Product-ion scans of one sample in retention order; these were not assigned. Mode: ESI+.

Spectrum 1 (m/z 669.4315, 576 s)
peak;mz;I(rel) %
1;163.1495;1
2;227.2051;23
3;228.2064;4
4;278.2253;1
5;299.2670;2
6;357.2866;3
7;496.2834;1
8;637.3845;1
9;667.4290;1
10;667.5298;1
11;669.4311;100

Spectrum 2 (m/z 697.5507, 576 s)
peak;mz;I(rel) %
1;158.0839;4
2;321.2496;28
3;322.2506;4
4;323.2636;7
5;324.2621;2
6;397.2802;3
7;398.2784;3
8;414.3061;7
9;415.3114;3
10;581.4634;3
11;625.4335;4
12;626.4258;5
13;694.4509;2
14;694.5214;3
15;695.5355;100
16;697.5522;55

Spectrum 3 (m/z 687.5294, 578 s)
peak;mz;I(rel) %
1;107.0865;1
2;191.0882;1
3;245.2331;1
4;357.2856;4
5;358.2832;2
6;603.4424;1
7;623.4139;1
8;625.4255;4
9;626.4417;2
10;627.4398;2
11;684.3962;1
12;685.3951;2
13;685.4378;2
14;687.5308;100

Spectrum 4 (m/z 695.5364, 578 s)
peak;mz;I(rel) %
1;80.9507;2
2;321.2457;33
3;322.2488;10
4;357.2887;3
5;397.2783;3
6;414.3032;3
7;625.4285;11
8;626.4318;5
9;692.4886;3
10;693.4555;7
11;695.5330;100

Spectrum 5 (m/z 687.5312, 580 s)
peak;mz;I(rel) %
1;355.2686;7
2;357.2837;4
3;623.4122;9
4;625.4317;32
5;626.4315;27
6;627.4286;9
7;685.3947;10
8;685.4559;8
9;685.5204;15
10;687.5324;100

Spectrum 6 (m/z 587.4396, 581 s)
peak;mz;I(rel) %
1;475.3122;1
2;476.3165;1
3;587.4393;100

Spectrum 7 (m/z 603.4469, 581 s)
peak;mz;I(rel) %
1;116.9957;7
2;131.0106;5
3;145.0252;3
4;174.0705;3
5;187.0725;3
6;253.1226;3
7;267.1380;35
8;268.1439;9
9;323.2693;3
10;324.2102;86
11;325.2133;26
12;557.5114;5
13;600.4728;3
14;601.4302;62
15;601.4982;6
16;603.4491;100

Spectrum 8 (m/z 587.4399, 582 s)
peak;mz;I(rel) %
1;250.1936;1
2;475.3101;1
3;558.0339;2
4;584.3862;2
5;587.4390;100

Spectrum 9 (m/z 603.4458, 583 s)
peak;mz;I(rel) %
1;116.9943;4
2;174.0687;5
3;189.0522;5
4;267.1388;38
5;268.1405;8
6;324.2082;100
7;325.2151;19
8;557.5169;5
9;558.5164;5
10;601.4313;70
11;603.4480;92

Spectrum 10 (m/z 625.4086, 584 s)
peak;mz;I(rel) %
1;331.9626;2
2;393.9765;4
3;413.9845;2
4;415.9777;2
5;456.0003;2
6;476.0036;4
7;477.9985;5
8;540.0175;13
9;541.0200;3
10;558.0248;4
11;622.0403;100
12;623.0434;27
13;625.4061;26

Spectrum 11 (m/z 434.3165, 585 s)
peak;mz;I(rel) %
1;181.0217;2
2;434.3159;100

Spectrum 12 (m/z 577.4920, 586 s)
peak;mz;I(rel) %
1;107.0884;10
2;133.0900;10
3;147.0811;11
4;165.0962;15
5;233.1939;19
6;277.2217;45
7;284.8244;11
8;293.2117;10
9;295.2299;37
10;321.2487;12
11;323.2610;21
12;559.4047;10
13;559.4853;14
14;575.4742;40
15;577.4917;100

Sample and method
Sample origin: Homo sapiens
MS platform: maXis
Study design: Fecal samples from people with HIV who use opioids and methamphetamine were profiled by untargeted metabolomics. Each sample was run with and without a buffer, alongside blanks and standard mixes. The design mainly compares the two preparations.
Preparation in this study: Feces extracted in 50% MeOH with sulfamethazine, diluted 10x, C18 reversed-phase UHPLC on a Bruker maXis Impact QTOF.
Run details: clinical group: HIV infection with opioid and methamphetamine addiction; material: feces; extract: 50% methanol; treatment: with buffer; method: C18 RP-UHPLC, Bruker maXis Impact
Project: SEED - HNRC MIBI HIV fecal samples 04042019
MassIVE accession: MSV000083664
